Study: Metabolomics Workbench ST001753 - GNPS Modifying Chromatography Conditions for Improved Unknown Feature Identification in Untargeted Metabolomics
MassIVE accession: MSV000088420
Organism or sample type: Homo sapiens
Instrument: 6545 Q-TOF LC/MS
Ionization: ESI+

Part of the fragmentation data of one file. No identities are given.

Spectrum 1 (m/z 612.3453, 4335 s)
86.0970 30
101.0407 4
104.1057 4
146.9812 16
177.1076 5
247.0124 7
407.2891 4
408.2948 5
429.2762 39
509.2711 4
553.2683 86
554.2748 12
568.3253 8
612.3441 100

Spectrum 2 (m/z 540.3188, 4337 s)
86.0953 4
104.1066 100
146.9806 3
184.0730 8
240.0962 4
481.2305 47
484.2755 4

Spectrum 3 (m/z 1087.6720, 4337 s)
104.1060 26
105.1100 3
146.9797 4
518.3148 3
542.3184 13
546.3579 4
567.3195 4
568.3361 24
1064.6682 3
1070.9955 4
1081.6565 3
1082.9468 4
1086.0518 4
1087.6704 100

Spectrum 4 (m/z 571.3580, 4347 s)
59.0741 4
74.0954 4
87.0996 4
104.1078 4
146.9803 4
167.1055 5
184.0716 100
185.0757 20
248.0430 4
263.1313 4
512.2739 11
535.2709 4
553.3439 8
571.3581 80

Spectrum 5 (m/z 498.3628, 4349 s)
60.0808 5
86.0954 4
104.1070 83
105.1104 34
106.1110 5
124.9990 4
184.0725 100
185.0757 43
186.0772 27
445.3275 5
463.3397 8
480.3334 17

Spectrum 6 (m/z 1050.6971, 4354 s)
256.0075 3
490.0871 17
518.3234 100
519.3240 7
555.2499 7
845.9938 7
991.4950 9
1027.6266 4

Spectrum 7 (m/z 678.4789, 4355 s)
89.0583 14
133.0825 29
247.1992 14
264.0116 25
291.2348 21
327.2049 9
400.2000 18
486.3480 35
661.4548 59
678.4715 100

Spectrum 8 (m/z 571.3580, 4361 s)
104.1087 41
118.1274 34
184.0702 100

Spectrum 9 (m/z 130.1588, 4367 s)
41.0395 100
57.0697 71
57.0918 4
130.1604 74

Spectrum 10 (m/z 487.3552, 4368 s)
104.1048 16
154.1189 16
384.9952 11
487.3570 100

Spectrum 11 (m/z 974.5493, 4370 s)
454.2990 10
496.3349 100
497.3368 89
498.2683 18
518.3130 40
519.3168 90
519.9472 7
520.3287 62
520.4937 14
522.3538 10
535.3151 19

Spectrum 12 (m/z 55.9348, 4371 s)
41.0269 67
55.9345 100

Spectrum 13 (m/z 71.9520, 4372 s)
41.0269 49
42.0350 65
44.0504 95
56.0492 100
56.1886 9
57.0529 11
70.0659 8

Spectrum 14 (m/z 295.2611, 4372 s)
43.0564 100
57.0673 37
69.0682 57
97.1022 85
97.1264 8
151.1496 43
207.9149 5
208.9281 50
237.9928 78
247.1564 11
281.0058 17

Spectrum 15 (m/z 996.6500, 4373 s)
104.1062 100
184.0728 17
186.0740 9
496.3420 53
497.3387 41
498.3447 54
499.3420 25
500.3492 42
510.3499 11
513.3522 16
518.3241 19
542.3243 9
544.3253 19
600.4410 11

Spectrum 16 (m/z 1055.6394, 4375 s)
86.0982 3
104.1066 27
323.0042 3
496.3391 41
518.3206 6
519.3209 10
570.3515 10
592.3351 3
991.6640 13
992.6667 4
1035.6403 5
1044.5824 14
1045.5817 14
1055.6372 100

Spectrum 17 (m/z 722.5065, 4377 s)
45.0338 45
87.0443 28
89.0604 60
133.0850 52
178.1142 13
184.0742 57
211.1325 18
255.1582 32
353.2138 12
552.2652 17
586.1693 15
704.1859 23
705.4863 58
722.5026 100

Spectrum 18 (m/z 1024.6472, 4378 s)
104.1073 17
105.1087 3
184.0722 5
265.0973 3
454.3860 4
479.3252 4
496.3374 100
497.3423 100
498.3433 5
518.3231 15
544.3353 5
570.3558 8
571.3575 12
1024.6505 21

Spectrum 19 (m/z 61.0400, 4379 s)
44.0136 100
44.0498 53
45.0576 34
61.0387 8

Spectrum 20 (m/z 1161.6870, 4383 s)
104.1055 15
518.3141 14
592.3352 46
593.3322 6
607.2872 5
645.7806 8
673.4500 9
941.9301 13
1012.5009 7
1059.2345 14
1116.4103 7
1129.7047 7
1130.6282 5
1161.6804 100

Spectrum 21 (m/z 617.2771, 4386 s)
104.1084 21
188.2095 12
276.9906 15
277.0090 14
278.9948 15
307.0274 100
348.0584 23
353.0384 19
354.0294 12
478.3284 16
512.0043 31
515.2466 13
561.2433 25
617.2697 53

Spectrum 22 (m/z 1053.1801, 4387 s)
104.1064 24
146.9822 3
184.0709 8
459.2509 3
485.2659 6
518.3198 51
519.3220 13
522.3580 9
523.3583 3
544.3373 100
545.3394 26
1039.6697 86
1040.6666 42
1041.6666 12

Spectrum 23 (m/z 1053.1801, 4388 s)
86.0974 5
104.1071 16
485.2616 10
518.3191 43
519.3278 10
522.3520 10
523.3581 8
544.3367 100
545.3403 26
546.3414 6
568.3371 4
1039.6675 61
1040.6754 30
1041.6674 8

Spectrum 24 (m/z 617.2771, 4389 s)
104.1058 18
118.0940 12
184.0729 11
235.0032 12
277.0107 17
278.9973 11
293.9521 13
307.0255 100
353.0279 17
469.1863 10
515.2452 11
516.2505 11
544.2499 13
617.2729 34

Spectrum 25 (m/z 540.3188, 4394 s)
86.0959 5
104.1074 100
184.0723 29
478.3318 5
481.1978 4
484.2766 4
510.7872 4
511.2835 4
528.3469 3
540.3213 12

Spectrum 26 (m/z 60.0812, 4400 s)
43.0182 20
44.0501 100
45.0577 24
60.0798 9

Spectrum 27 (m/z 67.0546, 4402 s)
41.0395 86
51.0267 5
65.0376 100
67.0548 34

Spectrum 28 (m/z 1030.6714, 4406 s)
104.1073 24
169.0958 5
184.0692 8
518.3241 17
532.3427 7
544.3336 10
548.3505 4
566.3121 9
567.3178 5
568.3355 100
569.3355 16
664.2870 5
984.2342 4
1021.6238 6

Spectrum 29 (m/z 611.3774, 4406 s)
104.1084 5
147.1171 7
148.1149 3
184.0721 100
185.0755 24
544.3298 4
611.3733 52

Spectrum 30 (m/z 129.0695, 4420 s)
52.9478 30
55.9342 100
56.9425 6
57.9348 6
59.9302 29
72.9363 24
86.0946 3
96.9370 10
96.9600 8
100.9552 5
127.0527 34
129.0679 39
